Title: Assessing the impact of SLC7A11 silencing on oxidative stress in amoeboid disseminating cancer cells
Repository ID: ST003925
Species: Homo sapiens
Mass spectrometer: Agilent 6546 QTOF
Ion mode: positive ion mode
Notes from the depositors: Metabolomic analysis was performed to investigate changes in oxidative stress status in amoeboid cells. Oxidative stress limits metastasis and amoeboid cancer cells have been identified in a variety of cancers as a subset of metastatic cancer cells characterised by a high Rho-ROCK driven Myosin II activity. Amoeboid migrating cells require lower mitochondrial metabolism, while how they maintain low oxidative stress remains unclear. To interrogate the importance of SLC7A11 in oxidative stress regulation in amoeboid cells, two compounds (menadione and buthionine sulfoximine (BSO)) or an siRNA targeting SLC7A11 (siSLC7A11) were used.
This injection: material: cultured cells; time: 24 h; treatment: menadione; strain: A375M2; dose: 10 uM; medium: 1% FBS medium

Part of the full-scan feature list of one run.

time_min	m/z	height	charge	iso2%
10.22	966.517	1.0e4	-	-
10.22	791.156	1.0e4	-	-
10.22	1086.961	9.0e3	2	-
10.22	300.215	8.7e3	-	-
10.22	840.922	7.9e3	-	-
10.22	872.063	7.6e3	-	-
10.22	1087.334	7.2e3	-	-
10.22	790.698	7.2e3	-	-
10.22	725.227	7.1e3	-	-
10.22	905.996	6.8e3	-	-
10.22	629.308	5.9e3	-	-
10.22	840.753	5.8e3	3	-
10.22	791.339	5.6e3	-	-
10.22	968.962	5.1e3	-	-
10.24	790.976	1.3e4	-	-
10.24	870.072	1.2e4	-	-
10.24	966.301	8.3e3	3	-
10.24	776.392	7.7e3	-	-
10.24	776.311	7.3e3	-	-
10.24	725.143	6.8e3	-	-
10.24	917.546	6.7e3	-	-
10.24	725.315	6.6e3	-	-
10.24	1087.094	6.1e3	-	-
10.24	1009.005	6.0e3	-	-
10.24	791.247	5.8e3	-	-
10.24	1242.380	5.3e3	-	-
10.24	871.965	5.3e3	-	-
10.26	372.150	2.3e4	-	-
10.26	869.969	1.6e4	-	-
10.26	869.672	9.8e3	2	-
10.26	917.373	9.6e3	-	-
10.26	917.463	8.8e3	-	-
10.26	917.278	8.4e3	-	-
10.26	264.046	8.0e3	-	-
10.26	725.062	6.9e3	-	-
10.26	697.355	6.7e3	-	-
10.26	776.470	6.6e3	-	-
10.26	1120.889	5.5e3	-	-
10.26	966.284	5.4e3	-	-
10.26	721.082	5.4e3	-	-
10.26	790.702	5.2e3	-	-
10.27	295.094	3.0e4	-	-
10.27	112.111	2.2e4	-	-
10.27	141.101	1.3e4	-	-
10.27	144.064	1.2e4	-	-
10.27	110.974	1.2e4	-	-
10.27	210.108	1.1e4	-	-
10.27	551.233	1.0e4	-	-
10.27	776.547	8.2e3	-	-
10.27	341.099	8.1e3	-	-
10.27	647.019	7.8e3	-	-
10.27	840.839	7.3e3	3	-
10.27	515.019	6.4e3	-	-
10.27	1120.999	5.5e3	-	-
10.27	872.267	5.5e3	-	-
10.27	776.159	5.3e3	-	-
10.27	499.053	5.0e3	-	-
10.29	493.036	1.8e4	-	-
10.29	841.003	1.1e4	-	-
10.29	267.118	7.9e3	-	-
10.29	699.400	7.8e3	-	-
10.29	325.122	7.4e3	-	-
10.29	132.067	6.9e3	-	-
10.29	669.000	6.4e3	-	-
10.29	851.342	5.8e3	-	-
10.29	917.185	5.4e3	-	-
10.29	1261.133	5.1e3	-	-
10.31	357.212	1.2e4	-	-
10.31	374.901	7.7e3	-	-
10.31	928.742	5.7e3	-	-
10.31	851.427	5.7e3	-	-
10.31	1087.071	5.3e3	-	-
10.32	340.175	1.7e4	-	-
10.32	242.915	9.8e3	-	-
10.32	1028.698	8.5e3	-	-
10.32	1131.567	5.9e3	-	-
10.32	928.643	5.6e3	-	-
10.34	102.925	3.0e4	-	-
10.34	198.939	1.6e4	-	-
10.34	242.031	1.4e4	-	-
10.34	652.406	1.2e4	-	-
10.34	673.334	9.8e3	-	-
10.34	282.890	9.1e3	-	-
10.34	1028.878	8.1e3	-	-
10.34	223.092	7.8e3	-	-
10.34	627.313	7.5e3	-	-
10.34	1028.783	5.6e3	-	-
10.34	1257.284	5.2e3	-	-
10.36	428.825	2.0e4	-	-
10.36	412.858	1.5e4	-	-
10.36	434.841	1.1e4	-	-
10.36	269.110	1.1e4	-	-
10.36	1141.777	1.0e4	-	-
10.36	258.880	9.4e3	-	-
10.36	226.054	9.0e3	-	-
10.36	453.340	8.5e3	-	-
10.36	136.930	8.4e3	-	-
10.36	854.080	8.0e3	-	-
10.36	999.309	7.4e3	-	-
10.36	326.866	7.1e3	-	-
10.36	239.965	6.9e3	-	-
10.36	252.863	6.9e3	-	-
10.36	491.295	6.5e3	-	-
10.36	566.841	5.6e3	-	-
10.36	1131.763	5.3e3	-	-
10.37	158.080	2.2e4	-	-
10.37	130.085	1.9e4	-	-
10.37	1065.663	1.7e4	-	-
10.37	456.824	9.4e3	-	-
10.37	1065.397	9.2e3	3	-
10.37	998.933	8.9e3	-	-
10.37	999.188	8.7e3	-	-
10.37	741.381	7.6e3	-	-
10.37	1141.425	7.5e3	2	-
10.37	118.946	6.7e3	-	-
10.37	1066.001	6.4e3	-	-
10.37	854.220	6.3e3	-	-
10.37	854.296	6.3e3	-	-
10.37	304.885	6.2e3	-	-
10.37	1077.325	6.1e3	-	-
10.37	371.989	6.0e3	-	-
10.37	320.850	6.0e3	-	-
10.37	372.868	5.2e3	-	-
10.37	604.787	5.1e3	-	-
10.39	1065.527	1.4e4	-	-
10.39	1007.001	1.4e4	-	-
10.39	1065.461	1.2e4	-	-
10.39	999.120	1.1e4	-	-
10.39	999.250	1.1e4	-	-
10.39	1141.563	1.1e4	-	-
10.39	218.887	9.2e3	-	-
10.39	1065.864	8.9e3	-	-
10.39	450.807	8.4e3	-	-
10.39	940.466	8.3e3	-	-
10.39	1077.252	6.5e3	-	-
10.39	1141.998	6.0e3	-	-
10.39	1141.351	5.8e3	2	-
10.39	1257.072	5.4e3	-	-
10.39	1018.118	5.4e3	-	-
10.39	1067.189	5.4e3	-	-
10.41	460.250	2.9e4	1	-
10.41	1065.597	1.4e4	-	-
10.41	998.995	1.3e4	-	-
10.41	1141.642	1.2e4	-	-
10.41	1150.352	1.2e4	2	-
10.41	1141.707	1.2e4	-	-
10.41	1065.794	1.0e4	-	-
10.41	1141.495	1.0e4	-	-
10.41	126.935	9.8e3	-	-
10.41	1239.152	9.5e3	-	-
10.41	1085.728	9.2e3	-	-
10.41	947.704	9.1e3	-	-
10.41	1077.387	8.1e3	-	-
10.41	854.156	7.6e3	-	-
10.41	1163.137	7.6e3	-	-
10.41	1141.795	6.9e3	-	-
10.41	1229.307	6.9e3	-	-
10.41	1238.992	6.7e3	-	-
10.41	1007.186	6.6e3	-	-
10.41	1239.228	6.4e3	-	-
10.41	1078.723	6.2e3	-	-
10.41	1163.208	6.0e3	-	-
10.41	1077.266	5.7e3	-	-
10.41	1252.537	5.6e3	-	-
10.41	1065.922	5.4e3	-	-
10.41	1065.692	5.1e3	-	-
10.42	588.404	3.0e4	1	-
10.42	1073.933	2.1e4	-	-
10.42	1073.865	2.0e4	-	-
10.42	1073.798	1.9e4	3	-
10.42	1150.576	1.8e4	-	-
10.42	1150.713	1.8e4	-	-
10.42	1006.878	1.8e4	-	-
10.42	1150.498	1.7e4	-	-
10.42	1006.813	1.6e4	-	-
10.42	1150.426	1.6e4	-	-
10.42	1007.063	1.5e4	-	-
10.42	1073.729	1.5e4	3	-
10.42	392.145	1.4e4	-	-
10.42	1006.936	1.4e4	-	-
10.42	1141.635	1.3e4	-	-
10.42	1006.686	1.3e4	-	-
10.42	1006.750	1.3e4	-	-
10.42	1074.266	1.2e4	1	-
10.42	1074.200	1.2e4	-	-
10.42	1073.665	1.1e4	3	-
10.42	947.827	1.1e4	-	-
10.42	1085.526	1.1e4	-	-
10.42	999.062	1.1e4	-	-
10.42	1151.001	8.9e3	-	-
10.42	1238.915	8.7e3	-	-
10.42	1006.624	8.5e3	2	-
10.42	1152.145	8.3e3	-	-
10.42	1075.470	8.2e3	-	-
10.42	1163.349	8.0e3	-	-
10.42	947.766	7.8e3	-	-
10.42	1085.597	7.8e3	-	-
10.42	1017.997	7.2e3	-	-
10.42	1085.858	7.2e3	-	-
10.42	1238.839	7.1e3	-	-
